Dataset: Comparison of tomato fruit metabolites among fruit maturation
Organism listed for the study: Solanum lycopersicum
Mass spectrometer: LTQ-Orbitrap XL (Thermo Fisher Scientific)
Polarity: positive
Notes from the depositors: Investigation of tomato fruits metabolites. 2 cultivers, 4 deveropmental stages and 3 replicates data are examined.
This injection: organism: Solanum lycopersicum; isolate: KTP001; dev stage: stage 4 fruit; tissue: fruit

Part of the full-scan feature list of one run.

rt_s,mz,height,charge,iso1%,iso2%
2292,327.085,6.3e4,-,-,-
2295,235.184,9.8e4,-,-,-
2295,235.176,6.8e4,-,-,-
2301,323.306,2.5e5,1,20,-
2302,199.304,7.4e4,-,-,-
2304,111.080,4.4e4,-,-,-
2311,316.285,4.5e5,1,21,-
2311,327.115,5.3e4,-,-,-
2315,199.307,6.0e4,-,-,-
2336,327.126,4.6e4,-,-,-
2343,235.176,4.9e4,-,-,-
2347,199.309,5.5e4,-,-,-
2350,327.109,4.7e4,-,-,-
2352,235.188,4.8e4,-,-,-
2356,299.306,1.4e5,1,23,-
2356,327.125,6.0e4,-,-,-
2363,235.177,7.0e4,-,-,-
2365,199.305,6.4e4,-,-,-
2365,327.112,5.8e4,-,-,-
2366,197.117,5.3e4,-,-,-
2368,227.201,6.6e4,-,-,-
2375,327.091,4.4e4,-,-,-
2379,327.102,5.9e4,-,-,-
2379,235.186,5.9e4,-,-,-
2379,235.174,5.9e4,-,-,-
2380,199.306,6.3e4,-,-,-
2380,327.117,5.1e4,-,-,-
2384,578.160,4.4e4,-,-,-
2386,578.270,4.3e4,-,-,-
2388,235.175,5.5e4,-,-,-
2396,327.106,5.7e4,-,-,-
2398,327.111,6.2e4,-,-,-
2398,577.907,4.4e4,-,-,-
2405,199.306,6.8e4,-,-,-
2405,578.235,4.0e4,-,-,-
2407,235.175,6.1e4,-,-,-
2414,327.115,6.7e4,-,-,-
2419,460.269,1.9e5,1,26,9
2419,432.238,8.4e4,1,29,-
2419,577.828,4.2e4,-,-,-
2421,415.211,1.8e5,1,20,-
2422,577.989,4.1e4,-,-,-
2424,102.055,2.9e5,-,-,-
2424,199.307,8.1e4,-,-,-
2424,577.928,5.0e4,-,-,-
2429,327.120,5.7e4,-,-,-
2435,327.114,5.4e4,-,-,-
2437,127.039,1.6e5,-,-,-
2441,199.309,6.1e4,-,-,-
2441,268.227,4.8e4,-,-,-
2444,327.101,5.1e4,-,-,-
2447,578.179,4.6e4,-,-,-
2453,235.184,7.4e4,-,-,-
2453,235.175,6.3e4,-,-,-
2454,327.096,6.6e4,-,-,-
2454,235.176,6.5e4,-,-,-
2454,108.044,4.1e4,-,-,-
2460,578.284,4.0e4,-,-,-
2467,235.176,5.8e4,-,-,-
2476,327.115,5.4e4,-,-,-
2479,327.121,5.1e4,-,-,-
2485,199.311,5.5e4,-,-,-
2495,199.309,6.4e4,-,-,-
2495,578.179,4.4e4,-,-,-
2497,811.418,5.7e4,-,-,-
2497,327.120,4.4e4,-,-,-
2499,235.174,5.0e4,-,-,-
2499,201.008,4.9e4,-,-,-
2504,194.081,1.5e5,-,-,-
2504,235.184,6.9e4,-,-,-
2513,327.126,5.5e4,-,-,-
2517,235.177,7.5e4,-,-,-
2524,141.959,1.1e5,-,-,-
2533,327.107,5.2e4,-,-,-
2538,199.312,6.3e4,-,-,-
2540,171.149,2.9e5,-,-,-
2540,327.094,5.8e4,-,-,-
2542,578.336,4.6e4,-,-,-
2547,327.101,4.2e4,-,-,-
2554,102.055,3.1e5,-,-,-
2554,110.060,1.4e5,-,-,-
2556,327.108,4.4e4,-,-,-
2559,199.317,5.0e4,-,-,-
2561,199.315,6.1e4,-,-,-
2561,577.893,4.1e4,-,-,-
2566,327.114,5.9e4,-,-,-
2568,146.081,8.0e4,-,-,-
2572,327.104,5.5e4,-,-,-
2581,327.114,6.7e4,-,-,-
2588,235.175,4.6e4,-,-,-
2591,327.123,4.6e4,-,-,-
2597,302.305,1.0e5,1,23,-
2600,327.128,6.4e4,-,-,-
2600,199.313,6.3e4,-,-,-
2600,152.071,4.1e4,-,-,-
2607,327.110,4.4e4,-,-,-
2609,158.003,2.7e5,-,-,-
2609,577.887,4.6e4,-,-,-
2620,327.115,6.3e4,-,-,-
2630,577.947,4.8e4,-,-,-
2638,235.177,6.7e4,-,-,-
2639,235.175,5.7e4,-,-,-
2643,199.316,7.0e4,-,-,-
2643,235.170,4.0e4,-,-,-
2648,327.119,5.7e4,-,-,-
2648,577.897,5.1e4,-,-,-
2650,108.044,4.3e4,-,-,-
2653,577.984,4.0e4,-,-,-
2655,327.337,1.0e5,1,20,-
2655,327.105,5.5e4,-,-,-
2655,578.168,4.0e4,-,-,-
2657,200.201,1.1e5,1,13,-
2659,478.293,6.7e4,-,-,-
2661,280.263,1.0e5,1,24,-
2661,578.105,4.0e4,-,-,-
2668,199.318,6.5e4,-,-,-
2677,327.119,4.6e4,-,-,-
2680,235.175,6.5e4,-,-,-
2680,235.186,5.4e4,-,-,-
2680,199.322,5.3e4,-,-,-
2684,199.319,6.0e4,-,-,-
2686,327.110,5.8e4,-,-,-
2686,577.870,4.3e4,-,-,-
2691,235.184,8.0e4,-,-,-
2694,199.312,4.7e4,-,-,-
2698,199.315,6.5e4,-,-,-
2702,199.318,5.8e4,-,-,-
2707,327.132,5.5e4,-,-,-
2716,199.319,5.9e4,-,-,-
2721,577.829,4.9e4,-,-,-
2723,520.340,1.1e5,1,41,-
2723,327.115,8.0e4,-,-,-
2723,199.324,7.5e4,-,-,-
2723,577.770,6.5e4,-,-,-
2723,190.045,4.0e4,-,-,-
2726,158.003,2.6e5,1,6,-
2730,235.175,5.8e4,-,-,-
2730,327.104,4.7e4,-,-,-
2739,199.321,6.2e4,-,-,-
2739,578.023,5.5e4,-,-,-
2741,578.008,4.4e4,-,-,-
2750,327.100,4.7e4,-,-,-
2753,199.327,6.2e4,-,-,-
2753,327.113,5.4e4,-,-,-
2757,280.263,2.4e5,1,24,-
2764,327.124,6.4e4,-,-,-
2764,577.803,4.2e4,-,-,-
2769,327.118,5.9e4,-,-,-
2771,199.325,7.1e4,-,-,-
2771,350.305,4.4e4,-,-,-
2771,577.930,4.2e4,-,-,-
2775,520.340,1.4e5,1,28,-
2776,577.943,5.0e4,-,-,-
2782,194.081,1.5e5,-,-,-
2782,578.011,4.2e4,-,-,-
2785,578.152,4.2e4,-,-,-
2792,297.242,4.3e4,-,-,-
2796,199.329,5.5e4,-,-,-
2796,280.263,5.3e4,-,-,-
2803,578.090,4.3e4,-,-,-
2805,578.032,4.4e4,-,-,-
2807,327.100,7.0e4,-,-,-
2807,199.326,6.9e4,-,-,-
2814,327.088,4.3e4,-,-,-
2815,454.293,4.2e4,-,-,-
2823,226.217,1.4e5,1,17,-
2823,577.988,4.0e4,-,-,-
2823,577.947,4.0e4,-,-,-
2824,327.095,6.8e4,-,-,-
2826,327.106,5.2e4,-,-,-
2828,155.107,6.4e4,-,-,-
2828,235.176,4.9e4,-,-,-
2835,296.258,3.2e5,1,20,-
2842,199.328,5.7e4,-,-,-
2844,327.110,5.7e4,-,-,-
2848,132.004,8.4e4,-,-,-
2855,195.088,2.0e5,-,-,-
2857,327.117,5.7e4,-,-,-
2857,199.328,5.6e4,-,-,-
2860,235.175,6.5e4,-,-,-
2872,235.184,8.9e4,-,-,-
2874,341.316,4.3e4,-,-,-
2877,296.258,4.4e5,1,20,-
2877,199.328,6.3e4,-,-,-
2883,235.175,7.9e4,-,-,-
2897,496.340,1.4e5,1,18,-
2897,327.105,5.2e4,-,-,-
2897,235.174,4.1e4,-,-,-
2902,199.330,5.1e4,-,-,-
2904,577.889,4.4e4,-,-,-
2909,199.327,7.4e4,-,-,-
2909,327.099,5.0e4,-,-,-
2909,578.044,4.2e4,-,-,-
2909,190.061,4.1e4,-,-,-
2909,190.065,4.1e4,-,-,-
2911,577.936,4.6e4,-,-,-
2918,327.120,4.5e4,-,-,-
2922,296.258,2.0e5,1,16,-
2925,327.113,4.7e4,-,-,-
2929,199.325,5.3e4,-,-,-
